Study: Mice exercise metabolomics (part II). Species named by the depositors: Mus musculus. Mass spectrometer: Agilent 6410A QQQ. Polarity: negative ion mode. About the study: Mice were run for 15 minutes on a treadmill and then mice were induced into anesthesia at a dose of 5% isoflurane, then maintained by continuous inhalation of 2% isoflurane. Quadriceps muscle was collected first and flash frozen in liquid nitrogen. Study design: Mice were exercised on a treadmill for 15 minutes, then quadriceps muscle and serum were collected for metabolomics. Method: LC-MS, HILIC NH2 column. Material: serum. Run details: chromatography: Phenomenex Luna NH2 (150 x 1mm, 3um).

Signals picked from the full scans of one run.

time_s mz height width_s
1697 197.816 1.3e3 21
1697 256.244 1.3e3 25
1698 417.077 1.4e3 31
1698 155.951 9.4e2 14
1698 396.867 9.4e2 17
1698 293.180 9.2e2 18
1698 501.271 7.8e2 30
1699 271.163 9.4e2 90
1699 705.996 8.8e2 48
1699 290.911 8.4e2 40
1700 284.272 8.1e2 39
1702 253.021 1.1e3 21
1703 635.365 7.2e2 23
1703 274.889 7.2e2 18
1704 199.175 1.2e3 40
1704 285.053 1.0e3 14
1704 198.960 8.1e2 29
1704 180.998 7.5e2 12
1705 329.103 9.2e2 11
1706 329.099 1.1e3 48
1706 276.936 7.3e2 5
1707 327.022 1.0e3 76
1707 326.031 1.0e3 16
1707 334.151 8.9e2 32
1708 265.155 1.8e3 12
1708 255.829 1.5e3 34
1708 289.912 1.2e3 23
1708 129.097 9.4e2 63
1709 332.921 1.1e3 32
1709 250.986 9.6e2 23
1709 233.047 8.9e2 10
1710 275.110 1.1e3 34
1710 331.108 8.2e2 8
1711 212.938 8.1e2 12
1712 265.151 2.0e3 22
1712 487.289 1.3e3 40
1712 233.049 1.0e3 4
1712 352.862 8.8e2 24
1712 141.019 7.5e2 10
1712 290.915 7.4e2 8
1712 299.820 7.3e2 7
1714 143.113 1.7e3 26
1714 214.920 1.4e3 14
1714 174.064 1.3e3 76
1714 285.053 7.9e2 7
1715 230.990 1.2e3 53
1715 130.995 8.6e2 25
1715 270.940 7.5e2 17
1716 197.812 1.3e3 14
1716 234.006 7.9e2 40
1717 211.936 1.1e3 29
1718 331.926 8.2e2 21
1718 337.907 7.4e2 11
1720 377.088 8.2e2 29
1720 330.086 8.1e2 42
1720 212.933 7.7e2 10
1721 171.143 1.9e3 91
1721 274.056 1.5e3 86
1721 241.221 8.7e2 59
1721 195.911 7.2e2 35
1722 219.850 1.3e3 34
1723 214.916 1.3e3 20
1723 332.921 9.5e2 11
1723 313.913 7.8e2 67
1723 199.807 7.5e2 13
1724 235.186 1.7e3 66
1724 59.019 1.3e3 180
1724 299.826 8.6e2 10
1725 325.023 2.0e3 13
1725 196.908 1.1e3 50
1725 160.845 8.0e2 19
1726 193.059 2.3e3 64
1726 259.929 7.3e2 18
1727 177.045 1.5e3 57
1727 257.822 1.5e3 8
1729 174.959 1.5e3 25
1729 345.092 9.6e2 10
1729 299.823 7.5e2 53
1730 325.027 1.9e3 8
1730 287.916 1.9e3 52
1730 197.814 1.5e3 25
1730 219.852 9.9e2 10
1730 335.912 8.4e2 7
1731 293.183 1.1e3 37
1731 880.022 7.2e2 25
1733 177.048 1.6e3 7
1733 250.982 1.1e3 15
1733 130.998 1.0e3 13
1734 136.896 8.9e2 83
1734 380.982 8.7e2 35
1735 325.024 2.3e3 53
1735 209.942 2.0e3 9
1735 417.077 1.8e3 64
1735 214.919 1.1e3 37
1735 329.099 1.0e3 55
1735 211.937 9.4e2 23
1735 366.893 9.1e2 6
1735 262.070 8.2e2 10
1736 195.040 1.1e3 40
1736 192.072 8.4e2 19
